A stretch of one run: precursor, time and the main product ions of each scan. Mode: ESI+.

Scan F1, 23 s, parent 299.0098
very strong [>70%] | 135.0016
strong [30-70%] | 260.9295
medium [10-30%] | 166.9500, 178.9265, 186.9960, 261.1297, 299.0124
weak [<10%] | 96.9202, 112.8962, 116.8923, 118.8889, 130.9360, 201.0712, 202.9680, 216.8338, 216.9315, 222.9872

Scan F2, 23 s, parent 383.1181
very strong [>70%] | 136.9401, 300.9461
strong [30-70%] | 202.9689, 218.9429, 284.9721
weak [<10%] | 120.9662

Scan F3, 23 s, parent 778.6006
very strong [>70%] | 300.9456
strong [30-70%] | 136.9391, 218.9429, 284.9717, 382.9469, 516.8364
medium [10-30%] | 202.9691, 234.9156, 270.8309, 276.9030, 278.9029, 292.8763, 294.8722, 316.9184, 318.9185, 434.8335, 500.8671, 500.9001, 598.8402, 614.8163, 680.8462, 696.8113

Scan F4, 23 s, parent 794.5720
very strong [>70%] | 292.8740, 294.8724, 516.8381, 532.8126, 696.8162, 778.8242
strong [30-70%] | 136.9399, 218.9414, 276.9012, 278.8974, 300.9465, 316.9231, 434.8322, 450.8089, 596.8760, 598.8404, 614.8084, 614.8434, 630.7854, 712.7927
medium [10-30%] | 270.8275, 458.8779

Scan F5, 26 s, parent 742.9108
very strong [>70%] | 300.9459, 562.9252, 742.9091
strong [30-70%] | 218.9428, 316.9188, 398.9202, 464.9508, 480.9276, 546.9558, 578.9036, 594.8811, 726.9356
medium [10-30%] | 136.9394, 234.9170, 284.9751, 382.9481, 414.8921, 448.9910, 496.8972, 628.9595, 644.9363, 692.8566

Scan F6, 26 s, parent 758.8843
very strong [>70%] | 300.9455, 316.9195, 480.9264, 562.9294, 578.9039, 758.8876
strong [30-70%] | 218.9422, 398.9226, 464.9509, 496.8977, 660.9101, 726.9357, 742.9049
medium [10-30%] | 136.9395, 234.9142, 292.8785, 332.8911, 382.9483, 414.8974, 512.8759, 546.9534, 594.8727

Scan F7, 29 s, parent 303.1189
very strong [>70%] | 277.0850
strong [30-70%] | 303.1209
medium [10-30%] | 138.9392, 277.1729
weak [<10%] | 94.9312, 136.9391, 220.9435, 250.1876, 265.1732

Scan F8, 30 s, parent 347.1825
very strong [>70%] | 303.1210, 347.1834
strong [30-70%] | 277.0807, 303.0983
medium [10-30%] | 166.9505, 253.1748, 303.0304, 303.1964, 329.2119
weak [<10%] | 116.1265, 138.9360, 144.9266, 169.0955, 175.1128, 213.1640, 220.9812, 250.1914, 276.2118, 277.1222, 277.1806, 293.1857, 302.9734

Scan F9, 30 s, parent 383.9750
very strong [>70%] | 347.1843, 383.9758
strong [30-70%] | 277.0828, 303.1155, 347.0180
medium [10-30%] | 136.9358, 337.9645, 347.0355, 347.1361, 347.2228, 367.2715
weak [<10%] | 59.0520, 117.0902, 155.0850, 166.9505, 189.1314, 213.1423, 265.9476, 302.0273, 303.0353, 347.0822, 347.2479

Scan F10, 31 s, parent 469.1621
very strong [>70%] | 453.1673
medium [10-30%] | 463.2657, 469.1628

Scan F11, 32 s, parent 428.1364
very strong [>70%] | 346.0199
strong [30-70%] | 428.1407
medium [10-30%] | 172.9862, 302.0299
weak [<10%] | 157.1017, 160.9999, 257.1721, 263.9850, 285.9973, 411.3123

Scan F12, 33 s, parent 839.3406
very strong [>70%] | 453.1685
medium [10-30%] | 425.1371, 839.3390

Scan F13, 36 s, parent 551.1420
very strong [>70%] | 453.1667
strong [30-70%] | 502.3150
weak [<10%] | 551.1422

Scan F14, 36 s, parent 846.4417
very strong [>70%] | 415.2111
strong [30-70%] | 432.2377
medium [10-30%] | 119.0858, 846.4419
weak [<10%] | 281.1388

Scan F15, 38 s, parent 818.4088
very strong [>70%] | 415.2102
strong [30-70%] | 432.2367, 516.3291
medium [10-30%] | 119.0857, 387.1798, 404.2036, 818.4105
weak [<10%] | 281.1379, 514.3229

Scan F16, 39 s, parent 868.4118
very strong [>70%] | 453.1662, 454.1705

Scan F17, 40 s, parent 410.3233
very strong [>70%] | 357.2773
medium [10-30%] | 397.1999, 410.3247
weak [<10%] | 339.2685, 375.2911, 393.3194

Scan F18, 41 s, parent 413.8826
very strong [>70%] | 357.2775
medium [10-30%] | 375.2860, 410.1785, 410.3241
weak [<10%] | 119.0846, 247.1718, 339.2675

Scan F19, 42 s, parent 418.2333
very strong [>70%] | 119.0853, 120.0884
medium [10-30%] | 121.0915, 135.0800, 136.0836
weak [<10%] | 122.0933, 133.0638, 249.1121, 284.1457, 400.2105

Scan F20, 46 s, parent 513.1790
very strong [>70%] | 473.2647
strong [30-70%] | 513.1793
medium [10-30%] | 453.1584
weak [<10%] | 337.0940, 379.1039, 415.2104, 460.2693, 471.1693

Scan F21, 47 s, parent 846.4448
very strong [>70%] | 415.2120
medium [10-30%] | 432.2389, 846.4416
weak [<10%] | 119.0863, 281.1388

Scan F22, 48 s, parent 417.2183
very strong [>70%] | 119.0854, 417.2173
strong [30-70%] | 120.0887
medium [10-30%] | 121.0925, 135.0792
weak [<10%] | 133.0650, 136.0832, 137.0864, 283.1436, 313.1193, 369.1830

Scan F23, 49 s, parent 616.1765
very strong [>70%] | 616.1756
medium [10-30%] | 502.3156, 557.1632
weak [<10%] | 415.2101, 417.2207, 498.1405, 502.2810, 599.4326, 614.1852

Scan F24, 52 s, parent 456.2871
very strong [>70%] | 453.1674
medium [10-30%] | 456.2833
weak [<10%] | 88.1135

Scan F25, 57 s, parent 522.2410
very strong [>70%] | 449.1489
strong [30-70%] | 393.0858
medium [10-30%] | 495.2131, 522.2378
weak [<10%] | 260.9919, 337.0230

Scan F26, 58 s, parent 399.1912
very strong [>70%] | 343.1300
strong [30-70%] | 119.0856, 399.1938
medium [10-30%] | 163.0743, 287.0664, 343.2255
weak [<10%] | 83.0490, 175.0140, 227.0479, 299.2621, 356.9759

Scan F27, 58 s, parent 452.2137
very strong [>70%] | 251.1281
strong [30-70%] | 133.0645, 385.1989
medium [10-30%] | 119.0851, 235.1315, 402.2262, 435.1749, 452.2141
weak [<10%] | 239.1488, 351.0943, 399.3236, 407.1594

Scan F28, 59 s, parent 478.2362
very strong [>70%] | 433.1740, 478.2380
strong [30-70%] | 119.0852, 452.2084, 461.2228
medium [10-30%] | 251.1246, 351.0959, 385.2029, 435.1711, 452.3804
weak [<10%] | 135.0793, 297.1249, 332.1289, 407.1534, 417.2959, 434.8796, 435.3289, 437.2023, 443.3557, 452.1623, 453.1689, 461.3202

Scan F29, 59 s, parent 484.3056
very strong [>70%] | 484.3033
strong [30-70%] | 88.1128, 478.2336
medium [10-30%] | 327.1997, 433.1779, 461.2210, 467.3575
weak [<10%] | 88.0744, 100.1116, 133.0681, 133.0856, 177.1130, 283.1754, 353.1878, 403.3642, 431.3522, 435.1807, 437.1980, 452.2116, 452.3039, 461.1838

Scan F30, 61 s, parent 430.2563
very strong [>70%] | 133.0642, 407.1811
strong [30-70%] | 251.1275, 430.2576
medium [10-30%] | 88.1127
weak [<10%] | 385.2033, 413.1991

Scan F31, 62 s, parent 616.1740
very strong [>70%] | 616.1773
medium [10-30%] | 557.1642
weak [<10%] | 133.0840, 251.1288, 407.1818, 430.2614, 459.2792, 498.1484, 599.4365, 614.2141

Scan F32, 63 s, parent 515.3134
very strong [>70%] | 515.3118
strong [30-70%] | 502.3175
medium [10-30%] | 59.0621, 263.1281, 457.2592, 468.3075
weak [<10%] | 119.0839, 161.1332, 261.1131, 415.2116, 439.2485, 450.2971, 484.3092, 497.2938

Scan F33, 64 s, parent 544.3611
very strong [>70%] | 518.3235
medium [10-30%] | 184.0730
weak [<10%] | 500.3128

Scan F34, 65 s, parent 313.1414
very strong [>70%] | 91.0556, 149.0222
medium [10-30%] | 205.0861, 313.1434
weak [<10%] | 133.0690

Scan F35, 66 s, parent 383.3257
very strong [>70%] | 372.3097
medium [10-30%] | 313.2404
weak [<10%] | 187.1113, 292.9811, 301.1387, 313.1441, 337.1820, 341.0155, 355.1057

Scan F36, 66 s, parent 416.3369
very strong [>70%] | 119.0843, 372.3092, 383.3296
strong [30-70%] | 120.0883, 416.3364
medium [10-30%] | 135.0802, 313.2420, 399.2016
weak [<10%] | 69.0393, 133.0631, 136.0859, 144.1000, 145.0503, 175.0630, 235.1476, 261.1116, 265.1376, 280.2563, 282.1425, 296.1176, 343.1260, 399.2121

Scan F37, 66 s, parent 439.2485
very strong [>70%] | 383.3311, 416.3364
strong [30-70%] | 343.1343, 372.3111
medium [10-30%] | 119.0833, 287.0736, 337.1639, 399.2060, 399.2490, 416.2105
weak [<10%] | 59.0629, 117.0638, 133.0644, 315.1308, 399.1876, 416.3833

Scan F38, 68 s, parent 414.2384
very strong [>70%] | 397.2000, 398.3256
strong [30-70%] | 263.1271
medium [10-30%] | 119.0849, 135.0799, 207.1005, 398.2016
weak [<10%] | 133.0648, 414.2337

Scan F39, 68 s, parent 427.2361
very strong [>70%] | 397.2002
strong [30-70%] | 398.3244
medium [10-30%] | 263.1278, 398.2024
weak [<10%] | 59.0631, 133.0630, 207.0995, 414.2346, 427.2347

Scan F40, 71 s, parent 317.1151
very strong [>70%] | 301.1411
strong [30-70%] | 149.0209, 279.1609
medium [10-30%] | 191.0634, 198.9866, 219.0583, 274.2765, 279.0952, 300.2625
weak [<10%] | 136.1219, 205.0857, 209.0801, 264.2383

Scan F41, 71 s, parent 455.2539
very strong [>70%] | 397.1983, 442.3538
strong [30-70%] | 442.2575
medium [10-30%] | 59.0624, 207.0995, 263.1276, 435.1561
weak [<10%] | 135.0787, 217.1217, 425.2534, 442.3907

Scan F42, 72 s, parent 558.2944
very strong [>70%] | 558.2938
strong [30-70%] | 385.2724, 526.2925
medium [10-30%] | 499.2228
weak [<10%] | 162.9546

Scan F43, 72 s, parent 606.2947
very strong [>70%] | 582.2950, 606.2951
medium [10-30%] | 523.2220, 547.2203, 558.2935
weak [<10%] | 499.2245, 526.2956

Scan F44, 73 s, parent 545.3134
very strong [>70%] | 184.0742
medium [10-30%] | 185.0768, 527.3326

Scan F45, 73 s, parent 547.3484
very strong [>70%] | 184.0740, 545.3431
strong [30-70%] | 547.3481
medium [10-30%] | 185.0768, 527.3347
weak [<10%] | 125.0006, 186.0776

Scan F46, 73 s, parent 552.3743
very strong [>70%] | 545.3431, 547.3478
strong [30-70%] | 184.0730, 494.3241
medium [10-30%] | 185.0759, 186.0770, 527.3312
weak [<10%] | 187.0814, 529.3370

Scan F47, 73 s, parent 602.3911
very strong [>70%] | 544.3408
strong [30-70%] | 184.0732
medium [10-30%] | 520.3400, 602.3914
weak [<10%] | 494.3240, 545.3423, 547.3451

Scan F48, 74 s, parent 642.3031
very strong [>70%] | 642.3096
strong [30-70%] | 544.3385, 568.3404
medium [10-30%] | 184.0731, 582.2868, 626.3329
weak [<10%] | 104.1076, 343.1932, 463.1955, 479.1875, 481.2205, 510.2837, 520.3425, 526.2626, 526.3328, 566.3190, 602.3366, 602.3998, 626.3913

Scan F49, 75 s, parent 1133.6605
very strong [>70%] | 1111.6687, 1133.6537
medium [10-30%] | 568.3369
weak [<10%] | 544.3383, 566.3227, 590.3210, 1109.6519

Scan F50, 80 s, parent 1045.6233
very strong [>70%] | 544.3395
strong [30-70%] | 520.3389, 1045.6249
medium [10-30%] | 184.0733
weak [<10%] | 502.3290

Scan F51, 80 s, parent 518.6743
very strong [>70%] | 184.0734
medium [10-30%] | 124.9979, 474.1890, 502.3268
weak [<10%] | 86.0973, 104.1064, 473.1920, 500.3132

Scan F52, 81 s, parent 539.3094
very strong [>70%] | 526.2924
strong [30-70%] | 385.2734
medium [10-30%] | 508.2812
weak [<10%] | 502.3308

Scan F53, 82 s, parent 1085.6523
very strong [>70%] | 1085.6559
strong [30-70%] | 1039.6731
medium [10-30%] | 520.3401
weak [<10%] | 483.2485, 507.2491, 542.3209, 566.3207

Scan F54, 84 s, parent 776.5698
very strong [>70%] | 776.5699
strong [30-70%] | 184.0732
medium [10-30%] | 526.3278, 544.3376, 591.3564
weak [<10%] | 125.0001, 133.0844, 177.1110, 759.5390

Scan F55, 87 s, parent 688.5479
very strong [>70%] | 503.3055, 566.3195
strong [30-70%] | 507.2480
medium [10-30%] | 133.0851, 177.1113
weak [<10%] | 89.0604, 221.1386, 459.2792, 671.4917

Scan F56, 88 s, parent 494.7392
very strong [>70%] | 478.2921
strong [30-70%] | 337.2735
medium [10-30%] | 460.2819
weak [<10%] | 184.0730, 306.2778

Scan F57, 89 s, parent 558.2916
very strong [>70%] | 520.3376, 558.2944
strong [30-70%] | 184.0731
medium [10-30%] | 499.2205, 502.3272
weak [<10%] | 104.1072

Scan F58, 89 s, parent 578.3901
very strong [>70%] | 520.3393, 570.3547
strong [30-70%] | 184.0730
medium [10-30%] | 518.3211, 578.3888
weak [<10%] | 459.2468, 502.3296, 552.3427

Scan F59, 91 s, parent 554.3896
very strong [>70%] | 496.3394
strong [30-70%] | 184.0724, 534.2937
weak [<10%] | 475.2223, 478.3293, 554.3909

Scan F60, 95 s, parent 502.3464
very strong [>70%] | 502.3466
strong [30-70%] | 443.2739, 498.3453
medium [10-30%] | 184.0726
weak [<10%] | 185.0761, 186.0771, 313.2732, 359.2053, 361.2730, 399.2485, 480.3366, 484.2794, 485.3469

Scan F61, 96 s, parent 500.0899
very strong [>70%] | 184.0735
medium [10-30%] | 124.9999, 313.2730, 478.3292, 496.3399

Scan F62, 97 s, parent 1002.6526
very strong [>70%] | 991.6725
strong [30-70%] | 496.3392
weak [<10%] | 478.3284, 992.6756

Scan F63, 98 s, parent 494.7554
very strong [>70%] | 184.0731
medium [10-30%] | 104.1072, 185.0807, 229.0001, 436.1698, 450.2023, 476.3104, 478.3269
weak [<10%] | 125.0002, 435.1741

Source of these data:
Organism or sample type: Mus musculus
Run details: time: 10 months; material: plasma; treatment: maternal Western high-fat diet, no BPA
Data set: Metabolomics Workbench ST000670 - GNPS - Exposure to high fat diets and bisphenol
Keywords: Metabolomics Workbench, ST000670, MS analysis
